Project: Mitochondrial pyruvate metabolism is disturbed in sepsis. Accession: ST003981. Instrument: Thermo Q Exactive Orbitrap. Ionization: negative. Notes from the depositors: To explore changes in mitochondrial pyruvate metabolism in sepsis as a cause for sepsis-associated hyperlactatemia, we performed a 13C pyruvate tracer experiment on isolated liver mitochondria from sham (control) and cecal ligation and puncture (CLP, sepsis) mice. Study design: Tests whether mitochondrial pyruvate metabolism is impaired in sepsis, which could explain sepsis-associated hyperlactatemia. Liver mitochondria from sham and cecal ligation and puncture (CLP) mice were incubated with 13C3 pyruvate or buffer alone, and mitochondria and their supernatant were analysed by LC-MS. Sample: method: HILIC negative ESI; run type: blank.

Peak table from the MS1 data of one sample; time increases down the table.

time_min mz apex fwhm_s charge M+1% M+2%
25.54 198.150 2.9e6 27 1 12 -
25.54 293.163 4.1e5 22 - - -
25.55 284.222 1.1e7 22 1 16 -
25.55 142.124 5.9e6 27 - - -
25.55 511.375 1.3e6 17 - - -
25.55 320.198 1.2e6 22 - - -
25.55 350.232 9.6e5 13 - - -
25.55 342.190 7.9e5 47 - - -
25.55 386.253 4.5e5 26 - - -
25.55 319.214 3.4e5 14 - - -
25.55 527.370 3.3e5 14 - - -
25.56 283.238 2.1e6 46 1 18 -
25.56 213.149 8.3e5 18 - - -
25.56 371.290 3.3e5 60 - - -
25.58 260.165 5.8e5 20 - - -
25.59 315.180 3.9e5 10 - - -
25.61 255.179 3.8e5 30 - - -
25.61 356.279 3.7e5 32 - - -
25.63 322.195 3.5e5 20 - - -
25.63 144.111 3.0e5 6 - - -
25.63 342.299 7.4e6 16 1 21 -
25.63 397.306 1.1e6 63 - - -
25.63 143.127 4.9e5 24 - - -
25.63 253.163 3.4e5 45 - - -
25.63 192.103 3.1e5 10 - - -
25.64 337.284 2.4e6 43 1 22 -
25.64 339.227 1.8e6 32 1 22 -
25.64 297.181 3.3e5 20 - - -
25.67 226.181 1.5e6 37 - - -
25.70 282.170 2.9e6 56 1 17 -
25.70 227.128 1.9e6 12 1 15 -
25.70 127.113 3.6e5 16 - - -
25.71 215.165 3.1e5 14 - - -
25.72 201.149 1.2e6 12 - - -
25.73 338.196 8.1e5 36 - - -
25.75 328.284 5.0e6 17 1 20 -
25.76 214.144 2.5e6 42 - - -
25.76 196.170 6.2e5 17 - - -
25.76 193.123 5.8e5 22 - - -
25.76 310.237 4.9e5 23 - - -
25.76 323.196 3.4e5 44 - - -
25.76 210.077 3.1e5 38 - - -
25.78 286.201 1.7e6 27 - - -
25.79 196.134 2.4e6 31 - - -
25.79 327.227 2.1e6 39 - - -
25.79 243.159 1.1e6 10 - - -
25.79 337.212 9.4e5 14 - - -
25.79 363.227 7.8e5 16 - - -
25.79 359.225 4.5e5 74 - - -
25.80 267.207 8.4e5 40 - - -
25.80 324.180 7.1e5 75 - - -
25.80 220.134 5.3e5 30 - - -
25.80 161.894 3.4e5 42 - - -
25.81 183.139 1.4e6 36 - - -
25.82 284.214 3.7e5 13 - - -
25.83 328.230 3.7e5 20 - - -
25.84 318.227 9.9e5 63 - - -
25.84 262.144 5.4e5 16 - - -
25.86 100.077 9.2e5 76 - - -
25.86 357.310 6.5e5 45 - - -
25.86 282.198 3.5e5 15 - - -
25.87 264.196 2.3e6 54 1 18 -
25.87 308.185 1.5e6 29 - - -
25.87 359.253 1.4e6 40 1 22 -
25.87 159.894 4.6e5 120 - - -
25.87 269.223 4.4e5 28 - - -
25.87 336.193 3.4e5 18 - - -
25.87 359.196 3.2e5 11 - - -
25.87 298.274 1.2e6 28 1 21 -
25.87 250.217 3.5e5 10 - - -
25.88 310.201 8.5e6 15 1 18 -
25.88 102.056 2.0e6 19 - - -
25.88 445.186 7.9e5 13 - - -
25.88 297.046 5.0e5 13 - - -
25.88 283.190 4.1e5 24 - - -
25.88 248.165 3.5e5 67 - - -
25.88 393.238 3.2e5 18 - - -
25.88 302.159 3.1e5 19 - - -
25.88 321.217 3.0e5 21 - - -
25.89 383.290 6.6e5 33 - - -
25.90 185.118 3.3e5 10 - - -
25.91 240.062 5.5e5 13 - - -
25.92 329.243 2.0e6 17 - - -
25.92 285.189 3.1e5 21 - - -
25.93 309.181 3.6e5 21 - - -
25.94 195.139 4.6e5 20 - - -
25.94 368.206 4.6e5 133 - - -
25.94 319.214 3.3e5 13 - - -
25.95 240.059 1.1e6 13 - - -
25.95 176.909 1.1e6 98 - - -
25.95 291.170 6.8e5 17 - - -
25.95 335.209 6.2e5 17 - - -
25.95 304.167 4.2e5 25 - - -
25.95 330.246 4.1e5 14 - - -
25.95 495.343 3.6e5 22 - - -
25.95 224.027 3.4e5 12 - - -
25.95 320.179 3.1e5 10 - - -
25.96 321.253 4.3e5 22 - - -
25.96 240.196 3.3e5 22 - - -
25.96 296.149 3.2e5 9 - - -
25.96 316.167 3.1e5 16 - - -
25.97 172.909 3.7e5 59 - - -
25.98 239.059 7.1e6 14 - - -
25.98 223.028 2.5e6 14 - - -
25.98 186.150 1.8e6 32 - - -
25.98 192.139 1.0e6 31 - - -
25.98 241.056 7.7e5 14 - - -
25.98 325.200 5.5e5 17 - - -
25.98 160.893 5.3e5 109 - - -
25.98 156.895 4.6e5 115 - - -
25.98 172.134 4.5e5 30 - - -
25.98 339.190 3.2e5 13 - - -
25.98 158.893 3.1e5 16 - - -
25.98 271.173 3.1e5 19 - - -
25.99 292.191 1.7e6 14 - - -
25.99 223.133 7.1e5 23 - - -
25.99 175.910 4.2e5 101 - - -
25.99 370.233 4.1e5 13 - - -
25.99 343.222 3.1e5 10 - - -
26.00 282.226 3.9e5 21 - - -
26.02 411.321 6.7e5 66 - - -
26.02 293.194 3.4e5 10 - - -
26.02 200.093 3.1e5 10 - - -
26.03 174.908 6.6e5 92 - - -
26.04 334.248 3.6e6 16 - - -
26.05 316.211 1.2e6 25 - - -
26.05 397.233 3.6e5 35 - - -
26.05 415.353 3.3e5 15 - - -
26.08 335.252 7.5e5 16 - - -
26.08 164.895 3.0e5 48 - - -
26.09 314.232 7.7e5 50 - - -
26.09 484.375 5.6e5 17 - - -
26.09 492.344 3.2e5 30 - - -
26.09 399.285 3.1e5 24 - - -
26.11 427.353 5.3e5 33 - - -
26.11 325.284 3.8e5 37 - - -
26.11 279.170 3.2e5 13 - - -
26.12 354.226 7.8e6 18 1 22 -
26.12 173.909 6.3e5 98 - - -
26.12 254.212 3.6e5 21 - - -
26.12 421.269 3.4e5 16 - - -
26.12 327.191 3.1e5 20 - - -
26.13 187.134 7.0e5 17 - - -
26.13 327.264 5.4e5 20 - - -
26.13 330.183 3.2e5 13 - - -
26.13 423.321 3.1e5 53 - - -
26.14 322.201 7.3e5 23 - - -
26.14 485.195 3.7e5 10 - - -
26.15 155.108 2.0e6 20 - - -
26.15 170.910 5.8e5 93 - - -
26.15 237.136 5.2e5 28 - - -
26.16 385.305 3.4e6 32 - - -
26.16 256.191 2.3e6 30 - - -
26.16 207.139 5.6e5 15 - - -
26.16 296.205 3.5e5 29 - - -
26.16 396.311 3.4e5 15 - - -
26.17 313.164 3.8e5 12 - - -
26.17 303.228 3.5e5 13 - - -
26.18 211.134 9.9e6 15 1 14 -
26.18 167.144 7.3e5 13 - - -
26.18 469.364 4.3e5 44 - - -
26.19 386.309 7.9e5 32 - - -
26.19 432.322 3.5e5 43 - - -
26.19 185.118 3.4e5 9 - - -
26.20 335.232 5.9e5 53 - - -
26.20 257.194 3.9e5 21 - - -
26.20 354.263 3.4e5 13 - - -
26.20 253.092 3.3e5 18 - - -
26.20 353.315 3.0e5 21 - - -
26.21 341.214 1.2e6 63 - - -
26.21 368.315 6.2e5 16 - - -
26.21 178.911 4.4e5 97 - - -
26.21 167.071 4.0e5 43 - - -
26.22 365.243 2.1e6 21 1 21 -
26.22 393.347 4.2e5 31 - - -
26.22 255.179 4.1e5 30 - - -
26.23 140.108 2.2e6 21 - - -
26.23 326.196 2.2e6 91 - - -
26.23 395.254 1.2e6 14 - - -
26.23 194.155 8.8e5 21 - - -
26.23 346.258 3.3e5 17 - - -
26.24 224.129 3.4e6 26 1 13 -
26.25 264.160 6.2e5 57 - - -
26.25 359.209 4.6e5 20 - - -
26.25 381.311 3.4e5 24 - - -
26.25 334.177 3.3e5 24 - - -
26.26 149.045 3.1e5 16 - - -
26.26 112.002 3.0e5 51 - - -
26.27 293.175 1.1e7 12 - - -
26.27 221.154 7.0e5 13 - - -
26.27 220.146 3.5e5 10 - - -
26.27 368.279 3.2e5 24 - - -
26.28 324.236 5.8e5 21 - - -
26.28 327.199 4.5e5 84 - - -
26.28 224.075 3.5e5 12 - - -
26.28 332.162 3.1e5 13 - - -
26.28 221.165 3.0e5 7 - - -
26.29 236.105 9.2e5 12 - - -
26.29 296.131 5.0e5 20 - - -
26.29 143.127 4.0e5 16 - - -
